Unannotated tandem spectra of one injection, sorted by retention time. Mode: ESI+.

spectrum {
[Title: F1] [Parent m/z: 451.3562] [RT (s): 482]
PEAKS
[95.092, 333]
[168.111, 374]
[171.119, 520]
[173.137, 625]
[177.148, 584]
[187.148, 999]
[193.197, 444]
[201.162, 648]
[213.110, 345]
[227.185, 391]
[241.195, 391]
[261.173, 386]
[263.199, 368]
[313.210, 473]
[391.338, 678]
[392.342, 362]
[449.306, 351]
[449.361, 432]
}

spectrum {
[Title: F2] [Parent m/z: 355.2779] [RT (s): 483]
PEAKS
[110.106, 73]
[121.047, 70]
[141.132, 67]
[147.081, 73]
[157.127, 68]
[240.066, 96]
[251.219, 120]
[257.237, 65]
[261.219, 65]
[279.238, 130]
[297.247, 73]
[313.272, 133]
[320.286, 99]
[331.300, 286]
[336.337, 71]
[353.231, 153]
[353.306, 302]
[355.279, 999]
}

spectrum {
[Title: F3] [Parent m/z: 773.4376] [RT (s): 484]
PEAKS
[337.103, 301]
[338.106, 65]
[459.322, 999]
[460.329, 291]
[461.316, 45]
[773.441, 54]
}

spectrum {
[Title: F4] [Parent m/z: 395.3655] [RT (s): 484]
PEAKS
[112.119, 116]
[119.081, 123]
[122.104, 101]
[157.069, 134]
[159.116, 185]
[175.150, 105]
[199.127, 103]
[199.147, 170]
[213.163, 130]
[217.152, 116]
[251.173, 105]
[255.196, 183]
[285.247, 157]
[363.174, 101]
[393.250, 105]
[393.282, 166]
[393.333, 235]
[395.361, 999]
}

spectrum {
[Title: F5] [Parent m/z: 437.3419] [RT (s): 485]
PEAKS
[111.014, 17]
[123.116, 18]
[141.127, 19]
[187.114, 28]
[205.132, 21]
[215.150, 19]
[225.163, 18]
[250.172, 19]
[266.146, 18]
[267.165, 18]
[327.248, 19]
[363.243, 26]
[420.316, 19]
[421.336, 31]
[421.367, 33]
[435.293, 24]
[435.329, 21]
[437.339, 999]
}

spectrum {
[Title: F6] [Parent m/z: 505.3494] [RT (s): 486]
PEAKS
[107.074, 26]
[125.093, 25]
[167.114, 35]
[191.109, 39]
[195.099, 35]
[205.172, 33]
[277.209, 26]
[283.262, 25]
[301.214, 23]
[353.310, 26]
[463.297, 39]
[463.342, 97]
[481.346, 34]
[482.353, 73]
[503.320, 33]
[503.364, 54]
[503.401, 39]
[505.350, 999]
}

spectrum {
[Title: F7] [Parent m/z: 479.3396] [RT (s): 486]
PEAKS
[99.045, 145]
[171.128, 161]
[189.126, 176]
[198.113, 139]
[209.090, 154]
[213.078, 142]
[223.113, 183]
[225.105, 183]
[241.153, 217]
[267.269, 236]
[268.196, 173]
[303.268, 129]
[305.220, 202]
[321.258, 173]
[334.246, 161]
[439.316, 255]
[477.279, 202]
[477.337, 999]
}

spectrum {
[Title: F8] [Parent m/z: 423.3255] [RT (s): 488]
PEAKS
[123.119, 283]
[147.124, 228]
[151.085, 240]
[153.093, 362]
[165.151, 236]
[180.992, 354]
[191.138, 216]
[191.191, 228]
[199.104, 287]
[201.156, 248]
[247.246, 283]
[257.221, 263]
[269.207, 236]
[271.245, 275]
[294.119, 307]
[403.349, 232]
[421.303, 346]
[421.347, 999]
}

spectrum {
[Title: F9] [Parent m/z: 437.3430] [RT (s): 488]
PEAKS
[125.088, 97]
[127.140, 131]
[159.122, 181]
[171.115, 103]
[177.085, 95]
[185.135, 93]
[214.142, 98]
[262.176, 141]
[265.217, 125]
[283.253, 103]
[399.354, 136]
[400.348, 136]
[417.316, 112]
[417.371, 105]
[421.352, 103]
[435.304, 197]
[435.347, 195]
[437.344, 999]
}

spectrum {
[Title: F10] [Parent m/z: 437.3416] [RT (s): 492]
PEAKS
[145.108, 147]
[153.059, 204]
[159.124, 250]
[175.110, 154]
[180.133, 172]
[189.131, 142]
[191.101, 280]
[213.130, 154]
[216.184, 176]
[233.152, 144]
[255.179, 199]
[278.143, 156]
[285.225, 192]
[325.317, 163]
[383.294, 176]
[421.234, 144]
[435.334, 174]
[437.345, 999]
}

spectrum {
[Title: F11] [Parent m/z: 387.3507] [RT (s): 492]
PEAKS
[105.064, 356]
[122.103, 999]
[123.094, 394]
[129.085, 663]
[135.078, 163]
[148.072, 586]
[190.132, 711]
[201.125, 653]
[218.156, 471]
[239.223, 567]
[247.242, 336]
[260.195, 624]
[309.296, 375]
[326.342, 211]
[333.221, 365]
[344.146, 567]
[385.279, 922]
[385.347, 327]
}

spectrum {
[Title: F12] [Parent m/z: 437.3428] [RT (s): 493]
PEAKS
[119.081, 74]
[137.136, 66]
[172.117, 82]
[175.126, 70]
[205.164, 69]
[233.197, 74]
[244.198, 80]
[275.191, 68]
[283.208, 104]
[297.207, 68]
[303.229, 94]
[401.344, 71]
[419.341, 117]
[421.286, 69]
[421.357, 184]
[435.255, 68]
[435.338, 161]
[437.343, 999]
}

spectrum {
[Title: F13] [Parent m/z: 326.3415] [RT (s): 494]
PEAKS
[239.162, 90]
[256.258, 234]
[264.963, 61]
[269.134, 133]
[270.287, 67]
[271.259, 23]
[307.243, 65]
[324.146, 42]
[326.338, 999]
}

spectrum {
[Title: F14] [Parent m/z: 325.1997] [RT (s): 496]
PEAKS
[144.130, 745]
[160.039, 999]
[163.103, 492]
[177.147, 686]
[183.103, 522]
[197.133, 582]
[214.173, 775]
[227.181, 745]
[285.237, 761]
[309.211, 641]
[323.220, 850]
}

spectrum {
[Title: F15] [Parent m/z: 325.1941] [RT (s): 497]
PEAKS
[83.098, 49]
[111.106, 180]
[171.137, 56]
[248.234, 92]
[256.263, 141]
[269.206, 187]
[325.199, 999]
}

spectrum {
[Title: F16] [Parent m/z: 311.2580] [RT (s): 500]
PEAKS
[97.102, 176]
[99.114, 219]
[167.140, 149]
[182.166, 121]
[195.105, 100]
[195.145, 131]
[197.221, 210]
[255.238, 128]
[271.169, 134]
[275.268, 167]
[293.232, 73]
[293.275, 182]
[294.179, 161]
[309.200, 103]
[311.254, 999]
}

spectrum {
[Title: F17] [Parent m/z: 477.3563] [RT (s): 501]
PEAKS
[151.097, 70]
[187.114, 56]
[207.097, 61]
[235.212, 70]
[299.073, 58]
[303.225, 56]
[324.714, 51]
[381.364, 71]
[416.217, 63]
[439.343, 75]
[440.301, 54]
[455.317, 58]
[461.297, 103]
[474.985, 68]
[475.281, 99]
[475.341, 111]
[475.403, 152]
[477.358, 999]
}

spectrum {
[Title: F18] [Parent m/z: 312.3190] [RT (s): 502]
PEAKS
[93.070, 812]
[127.044, 875]
[149.061, 212]
[159.083, 999]
[185.152, 887]
[197.102, 475]
[212.142, 612]
[248.207, 412]
[275.197, 625]
[293.057, 450]
[293.193, 699]
[293.219, 762]
[294.188, 450]
[307.770, 475]
}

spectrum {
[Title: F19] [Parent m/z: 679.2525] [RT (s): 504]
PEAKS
[337.104, 602]
[338.103, 155]
[365.132, 999]
[366.139, 194]
}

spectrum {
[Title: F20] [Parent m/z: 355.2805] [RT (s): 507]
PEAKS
[81.071, 77]
[159.101, 66]
[159.124, 142]
[163.119, 76]
[222.044, 69]
[317.275, 67]
[353.177, 150]
[353.239, 64]
[353.339, 43]
[353.365, 145]
[355.278, 999]
}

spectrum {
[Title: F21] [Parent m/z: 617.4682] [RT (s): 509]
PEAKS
[117.094, 43]
[249.205, 39]
[293.189, 59]
[305.083, 57]
[319.225, 397]
[320.229, 139]
[321.241, 69]
[323.168, 41]
[335.214, 161]
[408.456, 46]
[411.353, 53]
[412.318, 62]
[600.463, 40]
[614.443, 65]
[615.346, 53]
[615.458, 629]
[615.577, 40]
[617.471, 999]
}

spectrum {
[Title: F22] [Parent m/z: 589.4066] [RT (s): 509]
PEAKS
[123.084, 223]
[190.097, 254]
[237.170, 237]
[239.249, 205]
[279.223, 247]
[280.226, 209]
[293.180, 209]
[301.169, 237]
[309.207, 226]
[319.204, 216]
[330.254, 216]
[331.199, 230]
[332.184, 209]
[405.322, 271]
[586.484, 219]
[587.435, 355]
[587.471, 515]
[589.414, 999]
}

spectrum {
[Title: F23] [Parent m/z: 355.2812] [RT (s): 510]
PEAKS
[97.096, 76]
[153.127, 73]
[169.120, 71]
[266.054, 52]
[275.269, 65]
[307.308, 48]
[315.258, 14]
[353.283, 99]
[353.349, 48]
[355.286, 999]
}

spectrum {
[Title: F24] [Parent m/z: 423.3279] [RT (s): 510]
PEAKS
[99.084, 757]
[109.101, 600]
[121.104, 443]
[125.128, 443]
[180.994, 850]
[203.181, 999]
[205.157, 450]
[205.192, 550]
[219.162, 842]
[233.175, 493]
[319.256, 536]
[327.265, 478]
[339.256, 557]
[339.299, 521]
[353.269, 443]
[405.287, 507]
[407.349, 871]
[407.418, 507]
}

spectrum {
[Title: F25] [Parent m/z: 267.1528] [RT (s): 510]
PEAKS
[155.096, 128]
[198.780, 131]
[230.163, 110]
[251.243, 105]
[267.156, 999]
}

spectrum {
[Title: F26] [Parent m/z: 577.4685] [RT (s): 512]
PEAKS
[97.092, 130]
[169.055, 121]
[209.092, 119]
[261.108, 566]
[262.082, 124]
[262.117, 204]
[277.215, 182]
[295.232, 440]
[297.230, 220]
[311.106, 133]
[337.073, 132]
[337.109, 999]
[338.104, 408]
[365.139, 676]
[366.139, 233]
[561.422, 166]
[574.388, 128]
[575.420, 853]
}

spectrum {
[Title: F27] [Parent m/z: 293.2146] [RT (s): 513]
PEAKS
[111.079, 896]
[151.114, 878]
[161.108, 913]
[165.132, 224]
[167.121, 671]
[169.105, 482]
[223.132, 947]
[249.211, 896]
[291.124, 999]
}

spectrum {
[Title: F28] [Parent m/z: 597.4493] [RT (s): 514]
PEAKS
[166.097, 157]
[233.038, 127]
[241.185, 232]
[243.163, 127]
[272.191, 142]
[277.211, 181]
[285.202, 179]
[299.248, 135]
[325.201, 173]
[381.321, 142]
[423.350, 999]
[424.372, 195]
[441.297, 195]
[537.474, 151]
[580.449, 142]
[594.418, 135]
[595.348, 131]
[595.477, 197]
}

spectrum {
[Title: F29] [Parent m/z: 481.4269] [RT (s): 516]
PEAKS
[91.050, 81]
[115.067, 92]
[134.112, 93]
[167.137, 74]
[183.109, 83]
[190.168, 97]
[193.162, 133]
[214.131, 107]
[281.260, 84]
[307.296, 76]
[309.234, 84]
[323.280, 90]
[338.179, 74]
[338.345, 90]
[401.363, 93]
[463.365, 99]
[479.380, 89]
[481.431, 999]
}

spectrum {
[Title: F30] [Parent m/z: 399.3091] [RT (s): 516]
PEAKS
[117.093, 121]
[135.110, 161]
[191.173, 119]
[204.157, 93]
[212.073, 126]
[235.111, 68]
[266.218, 96]
[275.025, 101]
[337.086, 73]
[379.352, 88]
[381.256, 81]
[397.361, 101]
[399.307, 999]
}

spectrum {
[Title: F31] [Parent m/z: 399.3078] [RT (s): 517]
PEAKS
[105.026, 616]
[127.142, 964]
[176.157, 604]
[177.161, 546]
[179.089, 639]
[191.173, 616]
[192.189, 372]
[203.177, 465]
[225.098, 500]
[231.203, 418]
[363.252, 418]
[383.306, 314]
[385.894, 488]
[397.274, 709]
[397.305, 999]
[397.341, 476]
[397.371, 801]
[397.406, 674]
}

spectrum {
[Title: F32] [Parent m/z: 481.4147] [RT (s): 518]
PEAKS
[97.092, 806]
[123.099, 698]
[143.100, 842]
[159.112, 565]
[161.089, 746]
[183.175, 758]
[213.111, 698]
[213.145, 481]
[253.194, 493]
[264.223, 698]
[267.266, 650]
[421.350, 554]
[437.344, 698]
[462.316, 554]
[463.411, 686]
[479.280, 662]
[479.330, 999]
[479.394, 782]
}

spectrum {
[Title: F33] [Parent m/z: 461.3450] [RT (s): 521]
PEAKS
[95.075, 121]
[173.117, 105]
[179.089, 119]
[207.221, 189]
[233.150, 89]
[280.206, 155]
[283.248, 121]
[303.228, 335]
[303.264, 119]
[320.255, 114]
[336.322, 110]
[337.316, 110]
[441.362, 91]
[443.310, 105]
[444.337, 137]
[445.378, 96]
[459.338, 187]
[461.346, 999]
}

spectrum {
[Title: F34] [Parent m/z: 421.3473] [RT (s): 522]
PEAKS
[95.087, 151]
[119.068, 123]
[159.059, 135]
[159.116, 157]
[162.095, 116]
[163.148, 125]
[173.133, 241]
[175.146, 141]
[191.176, 270]
[199.146, 212]
[217.160, 993]
[218.161, 172]
[218.200, 139]
[231.171, 188]
[231.220, 137]
[402.379, 116]
[419.313, 282]
[421.342, 999]
}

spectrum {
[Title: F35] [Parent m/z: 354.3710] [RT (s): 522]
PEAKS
[137.847, 12]
[175.102, 21]
[190.137, 29]
[200.206, 35]
[237.262, 27]
[243.176, 19]
[284.238, 12]
[284.275, 108]
[284.294, 100]
[285.041, 25]
[285.293, 36]
[297.253, 43]
[324.335, 38]
[337.277, 54]
[337.324, 32]
[352.380, 23]
[354.369, 999]
}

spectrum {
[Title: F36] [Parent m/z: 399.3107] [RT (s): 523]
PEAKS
[150.066, 100]
[177.119, 155]
[191.169, 102]
[261.115, 97]
[281.220, 100]
[288.264, 28]
[299.091, 68]
[323.065, 62]
[371.233, 139]
[397.217, 52]
[397.282, 153]
[397.329, 102]
[399.310, 999]
}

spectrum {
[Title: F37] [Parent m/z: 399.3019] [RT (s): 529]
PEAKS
[216.997, 783]
[231.166, 527]
[257.218, 581]
[311.280, 540]
[337.102, 243]
[363.703, 230]
[379.309, 378]
[382.323, 324]
[396.386, 500]
[397.309, 500]
[397.381, 999]
}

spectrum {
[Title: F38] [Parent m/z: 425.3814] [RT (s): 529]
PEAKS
[95.075, 355]
[107.088, 504]
[109.101, 729]
[110.920, 325]
[121.104, 320]
[175.144, 310]
[203.177, 480]
[207.171, 584]
[227.169, 340]
[243.212, 325]
[313.246, 435]
[324.287, 300]
[406.342, 285]
[411.326, 315]
[423.132, 360]
[423.255, 330]
[423.347, 380]
[423.376, 999]
}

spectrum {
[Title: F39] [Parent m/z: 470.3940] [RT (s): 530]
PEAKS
[83.046, 66]
[107.084, 87]
[161.094, 65]
[177.122, 81]
[201.167, 74]
[203.146, 66]
[213.153, 193]
[217.164, 75]
[239.148, 89]
[271.194, 130]
[297.280, 104]
[353.300, 86]
[355.303, 67]
[411.367, 99]
[429.376, 999]
[430.322, 129]
[430.374, 474]
[436.807, 66]
}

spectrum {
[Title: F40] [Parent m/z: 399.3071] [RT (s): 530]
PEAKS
[111.117, 335]
[123.121, 268]
[139.128, 335]
[187.111, 315]
[207.141, 529]
[226.928, 302]
[279.154, 523]
[309.271, 248]
[309.321, 999]
[310.278, 275]
[318.211, 288]
[321.193, 349]
[331.295, 282]
[337.014, 302]
[355.240, 382]
[363.303, 355]
[379.348, 315]
[397.353, 805]
}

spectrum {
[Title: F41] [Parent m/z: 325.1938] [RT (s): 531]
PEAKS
[111.105, 91]
[125.130, 71]
[158.963, 138]
[191.142, 116]
[233.035, 54]
[269.142, 67]
[281.185, 89]
[287.204, 78]
[290.173, 98]
[307.148, 85]
[323.188, 78]
[325.197, 999]
}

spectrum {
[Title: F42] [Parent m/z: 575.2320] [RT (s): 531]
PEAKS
[137.136, 147]
[175.135, 162]
[195.152, 170]
[260.088, 196]
[261.089, 251]
[291.124, 245]
[293.205, 176]
[295.223, 156]
[317.182, 257]
[337.094, 774]
[352.963, 147]
[365.129, 999]
[366.129, 217]
[384.334, 196]
[385.208, 167]
[548.422, 159]
[573.351, 205]
[573.448, 543]
}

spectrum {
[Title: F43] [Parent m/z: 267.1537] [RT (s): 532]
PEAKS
[125.097, 140]
[164.104, 108]
[196.125, 90]
[209.112, 63]
[249.148, 102]
[264.105, 106]
[265.146, 189]
[267.150, 999]
}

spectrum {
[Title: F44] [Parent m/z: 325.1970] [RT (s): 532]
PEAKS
[98.083, 48]
[155.102, 124]
[156.986, 102]
[171.152, 121]
[269.112, 97]
[307.186, 129]
[307.200, 135]
[323.206, 67]
[323.273, 154]
[325.196, 999]
}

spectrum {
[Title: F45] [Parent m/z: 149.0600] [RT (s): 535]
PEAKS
[105.021, 137]
[123.961, 79]
[149.062, 999]
}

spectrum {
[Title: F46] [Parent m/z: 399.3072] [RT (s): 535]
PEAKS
[109.103, 98]
[139.112, 49]
[163.054, 61]
[183.115, 73]
[291.193, 73]
[291.873, 61]
[292.309, 68]
[309.302, 340]
[310.303, 91]
[310.331, 66]
[311.302, 47]
[325.861, 134]
[337.090, 73]
[339.099, 85]
[343.140, 52]
[397.315, 142]
[397.357, 96]
[399.308, 999]
}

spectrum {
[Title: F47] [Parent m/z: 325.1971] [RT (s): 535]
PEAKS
[199.094, 135]
[241.193, 82]
[256.251, 53]
[269.117, 85]
[323.189, 82]
[323.229, 80]
[325.195, 999]
}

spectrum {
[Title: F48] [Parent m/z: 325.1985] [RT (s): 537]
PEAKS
[183.123, 614]
[211.079, 999]
[213.056, 456]
[213.254, 228]
[233.154, 982]
[251.189, 614]
[285.295, 876]
}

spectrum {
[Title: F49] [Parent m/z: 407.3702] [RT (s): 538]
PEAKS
[95.084, 319]
[111.089, 335]
[121.106, 324]
[133.105, 247]
[154.129, 355]
[163.151, 319]
[180.178, 247]
[191.181, 520]
[201.156, 355]
[203.181, 314]
[217.188, 433]
[219.212, 252]
[236.235, 371]
[245.234, 283]
[253.035, 319]
[269.231, 360]
[405.325, 402]
[407.373, 999]
}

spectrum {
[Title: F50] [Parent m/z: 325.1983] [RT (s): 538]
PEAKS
[139.061, 205]
[155.021, 108]
[213.059, 219]
[251.214, 44]
[279.231, 169]
[322.871, 75]
[323.195, 236]
[323.238, 208]
[325.197, 999]
}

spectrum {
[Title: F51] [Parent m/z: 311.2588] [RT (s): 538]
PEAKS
[86.105, 43]
[168.181, 165]
[173.122, 94]
[226.232, 212]
[235.250, 311]
[249.086, 130]
[294.323, 126]
[309.147, 205]
[309.216, 98]
[311.255, 999]
}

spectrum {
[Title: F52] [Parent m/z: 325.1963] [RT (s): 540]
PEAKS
[125.097, 112]
[129.060, 223]
[137.858, 31]
[231.144, 125]
[308.264, 171]
[323.174, 249]
[323.289, 145]
[325.193, 999]
}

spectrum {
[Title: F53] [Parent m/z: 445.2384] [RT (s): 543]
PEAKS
[141.116, 92]
[173.102, 141]
[202.974, 216]
[203.138, 124]
[222.202, 95]
[233.093, 99]
[299.159, 109]
[315.081, 109]
[315.117, 131]
[333.096, 124]
[334.119, 145]
[360.033, 126]
[371.121, 109]
[372.299, 92]
[442.412, 131]
[443.229, 189]
[443.332, 715]
[445.239, 999]
}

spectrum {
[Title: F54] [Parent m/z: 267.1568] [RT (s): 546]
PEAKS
[98.988, 450]
[191.103, 999]
[252.780, 524]
}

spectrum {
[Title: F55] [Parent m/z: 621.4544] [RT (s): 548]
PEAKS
[190.965, 370]
[195.078, 438]
[200.157, 383]
[210.083, 417]
[233.178, 424]
[269.931, 363]
[269.983, 417]
[273.194, 541]
[299.252, 349]
[305.128, 486]
[349.123, 383]
[408.904, 438]
[433.327, 397]
[539.963, 684]
[600.504, 431]
[618.461, 404]
[619.384, 445]
[619.481, 999]
}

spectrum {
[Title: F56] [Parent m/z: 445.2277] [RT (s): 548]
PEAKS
[85.101, 336]
[103.083, 206]
[162.106, 357]
[185.147, 256]
[188.151, 176]
[204.010, 168]
[223.172, 294]
[233.082, 218]
[259.024, 449]
[303.227, 180]
[315.109, 160]
[316.095, 239]
[332.212, 189]
[343.147, 180]
[389.097, 176]
[389.153, 449]
[431.485, 168]
[443.334, 999]
}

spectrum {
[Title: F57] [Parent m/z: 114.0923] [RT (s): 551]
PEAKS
[105.001, 999]
}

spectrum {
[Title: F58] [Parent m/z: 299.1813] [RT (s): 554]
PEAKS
[95.085, 117]
[121.095, 115]
[141.114, 126]
[173.133, 73]
[177.091, 108]
[184.141, 148]
[230.968, 112]
[251.899, 97]
[253.165, 73]
[261.220, 95]
[279.174, 141]
[279.228, 108]
[282.083, 84]
[299.183, 999]
}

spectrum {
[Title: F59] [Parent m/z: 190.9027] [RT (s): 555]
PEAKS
[105.067, 999]
[122.092, 190]
}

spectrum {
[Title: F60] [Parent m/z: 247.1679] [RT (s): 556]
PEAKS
[124.091, 999]
[125.757, 55]
}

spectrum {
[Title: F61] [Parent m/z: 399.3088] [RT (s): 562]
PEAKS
[93.069, 54]
[97.102, 40]
[109.053, 68]
[161.083, 52]
[175.112, 51]
[192.187, 43]
[202.118, 50]
[245.195, 45]
[261.257, 35]
[283.154, 40]
[314.281, 42]
[337.107, 33]
[397.220, 40]
[397.251, 58]
[397.294, 36]
[397.345, 400]
[397.412, 53]
[399.306, 999]
}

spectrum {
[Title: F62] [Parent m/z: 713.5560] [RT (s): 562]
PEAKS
[101.078, 48]
[175.134, 39]
[228.205, 80]
[323.259, 108]
[339.126, 40]
[366.150, 44]
[368.134, 48]
[369.264, 45]
[425.343, 40]
[513.357, 42]
[655.562, 44]
[693.481, 44]
[709.607, 42]
[710.522, 44]
[711.331, 40]
[711.535, 56]
[711.576, 98]
[713.549, 999]
}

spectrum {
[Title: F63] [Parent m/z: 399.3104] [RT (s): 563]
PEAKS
[121.093, 46]
[213.140, 65]
[213.161, 37]
[291.069, 14]
[299.112, 20]
[331.896, 29]
[337.102, 114]
[341.178, 41]
[395.232, 27]
[395.295, 21]
[395.344, 26]
[397.333, 342]
[397.385, 63]
[397.735, 25]
[399.312, 999]
}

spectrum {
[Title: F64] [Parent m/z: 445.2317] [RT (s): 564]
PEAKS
[95.047, 91]
[127.136, 172]
[233.036, 267]
[233.073, 165]
[277.044, 169]
[315.097, 327]
[333.097, 219]
[343.129, 138]
[356.125, 250]
[357.336, 105]
[371.159, 165]
[380.156, 71]
[389.170, 138]
[390.153, 240]
[443.330, 601]
[445.227, 999]
}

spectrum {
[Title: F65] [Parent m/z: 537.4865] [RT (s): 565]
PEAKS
[97.106, 127]
[123.121, 133]
[135.116, 117]
[137.099, 96]
[165.148, 92]
[175.155, 96]
[207.155, 109]
[240.037, 98]
[240.233, 161]
[245.236, 94]
[282.270, 131]
[298.257, 96]
[338.097, 137]
[481.389, 94]
[508.790, 113]
[518.482, 96]
[534.340, 113]
[537.491, 999]
}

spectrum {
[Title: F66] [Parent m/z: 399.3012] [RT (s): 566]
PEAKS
[111.114, 46]
[158.104, 71]
[185.117, 38]
[197.111, 43]
[201.098, 73]
[233.084, 51]
[242.025, 43]
[271.207, 45]
[291.297, 36]
[337.040, 52]
[337.107, 105]
[339.107, 65]
[341.249, 41]
[381.270, 46]
[397.240, 44]
[397.301, 106]
[397.338, 358]
[399.307, 999]
}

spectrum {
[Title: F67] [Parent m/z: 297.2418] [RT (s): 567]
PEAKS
[99.075, 428]
[115.071, 523]
[123.119, 438]
[135.100, 466]
[141.113, 619]
[149.135, 485]
[171.949, 304]
[180.155, 304]
[183.140, 866]
[195.174, 323]
[251.209, 400]
[251.242, 419]
[252.224, 504]
[256.175, 162]
[279.225, 999]
[280.236, 619]
[281.242, 514]
}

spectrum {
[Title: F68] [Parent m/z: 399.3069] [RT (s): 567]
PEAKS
[157.100, 52]
[162.084, 58]
[189.130, 39]
[190.870, 58]
[191.178, 76]
[199.076, 62]
[217.039, 44]
[223.207, 38]
[231.060, 40]
[240.186, 40]
[312.229, 42]
[337.096, 92]
[338.114, 57]
[397.210, 52]
[397.247, 84]
[397.321, 79]
[397.351, 236]
[399.304, 999]
}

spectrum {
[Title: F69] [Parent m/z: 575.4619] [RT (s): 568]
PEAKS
[151.127, 153]
[171.104, 102]
[195.126, 139]
[203.121, 188]
[261.111, 155]
[277.227, 112]
[291.209, 102]
[295.230, 143]
[299.232, 110]
[319.165, 243]
[337.061, 179]
[337.106, 385]
[338.107, 190]
[365.120, 528]
[366.064, 167]
[366.133, 239]
[573.418, 304]
[575.465, 999]
}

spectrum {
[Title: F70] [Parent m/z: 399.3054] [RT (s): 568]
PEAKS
[251.017, 37]
[256.215, 63]
[311.183, 69]
[314.659, 26]
[337.124, 52]
[382.197, 44]
[397.339, 183]
[397.370, 116]
[399.306, 999]
}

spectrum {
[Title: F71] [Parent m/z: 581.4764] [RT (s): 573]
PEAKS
[95.082, 572]
[109.090, 621]
[117.080, 650]
[171.092, 698]
[177.121, 718]
[189.099, 514]
[239.171, 524]
[251.114, 456]
[257.242, 475]
[267.155, 999]
[280.236, 621]
[314.295, 757]
[327.339, 514]
[351.180, 621]
[396.369, 679]
[411.361, 825]
[421.338, 514]
[579.483, 854]
}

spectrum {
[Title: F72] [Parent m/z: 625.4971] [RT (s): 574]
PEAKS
[217.147, 32]
[228.223, 21]
[257.133, 21]
[264.105, 25]
[307.213, 21]
[316.316, 21]
[331.955, 23]
[337.104, 40]
[398.281, 21]
[412.373, 22]
[428.934, 25]
[536.051, 32]
[583.143, 25]
[605.494, 25]
[619.378, 23]
[622.018, 52]
[623.471, 54]
[625.500, 999]
}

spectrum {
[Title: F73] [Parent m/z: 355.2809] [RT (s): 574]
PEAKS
[95.086, 34]
[222.057, 18]
[289.127, 32]
[295.226, 34]
[317.163, 32]
[319.094, 41]
[353.269, 115]
[353.369, 10]
[355.281, 999]
}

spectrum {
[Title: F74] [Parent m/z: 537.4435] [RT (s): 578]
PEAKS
[99.074, 87]
[177.164, 131]
[253.251, 163]
[281.304, 63]
[282.260, 95]
[282.279, 124]
[297.232, 121]
[299.303, 97]
[336.807, 63]
[346.289, 139]
[359.768, 150]
[362.243, 110]
[417.755, 174]
[429.098, 187]
[461.388, 76]
[527.196, 47]
[535.440, 221]
[537.438, 999]
}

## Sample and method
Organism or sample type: Homo sapiens
Instrument: maXis
Study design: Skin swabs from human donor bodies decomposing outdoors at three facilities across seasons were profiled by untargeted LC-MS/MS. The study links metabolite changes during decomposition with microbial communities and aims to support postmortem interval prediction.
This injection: method: reverse phase C18, positive ESI, maXis II; clinical group: deceased; treatment: decomposition of donor body outdoors; material: skin swab; extract: 80% methanol
Project: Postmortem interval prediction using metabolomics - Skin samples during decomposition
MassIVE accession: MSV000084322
